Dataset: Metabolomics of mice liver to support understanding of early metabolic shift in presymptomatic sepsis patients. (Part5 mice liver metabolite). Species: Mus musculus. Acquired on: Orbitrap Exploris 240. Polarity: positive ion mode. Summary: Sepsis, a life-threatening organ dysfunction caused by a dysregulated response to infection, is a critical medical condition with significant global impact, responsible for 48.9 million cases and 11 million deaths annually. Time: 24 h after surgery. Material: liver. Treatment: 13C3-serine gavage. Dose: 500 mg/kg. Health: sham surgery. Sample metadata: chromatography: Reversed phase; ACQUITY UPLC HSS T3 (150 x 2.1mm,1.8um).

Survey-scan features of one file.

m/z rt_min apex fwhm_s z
352.187 6.00 6.2e5 3 -
255.131 6.00 5.4e5 3 -
658.675 6.00 3.7e5 3 -
256.091 6.00 2.9e5 2 -
441.225 6.00 2.8e5 5 3
514.793 6.00 2.7e5 3 2
484.911 6.00 2.5e5 3 -
442.303 6.00 2.5e5 3 -
543.303 6.00 2.2e5 3 2
204.136 6.00 2.0e5 2 -
726.863 6.00 1.9e5 3 -
661.334 6.00 1.7e5 4 2
415.219 6.00 1.6e5 3 -
364.755 6.01 8.4e5 3 -
256.175 6.01 6.1e5 3 -
685.365 6.01 5.0e5 3 2
133.086 6.01 4.8e5 3 -
576.019 6.01 4.2e5 3 3
409.172 6.01 4.0e5 3 -
269.096 6.01 4.0e5 3 -
274.212 6.01 3.9e5 3 -
273.088 6.01 2.9e5 3 -
460.239 6.01 2.9e5 3 -
215.139 6.01 2.5e5 5 -
177.112 6.01 1.7e5 2 -
267.134 6.02 1.6e6 3 -
490.281 6.02 9.1e5 3 1
508.237 6.02 8.7e5 3 -
602.360 6.02 7.4e5 4 2
317.179 6.02 6.5e5 3 3
401.909 6.02 6.1e5 3 3
685.616 6.02 5.9e5 3 2
269.111 6.02 5.7e5 3 -
229.118 6.02 5.4e5 3 -
359.542 6.02 4.2e5 3 -
201.123 6.02 3.7e5 3 -
304.187 6.02 3.6e5 2 -
560.313 6.02 3.1e5 3 -
289.116 6.02 2.9e5 3 -
287.677 6.02 2.7e5 3 -
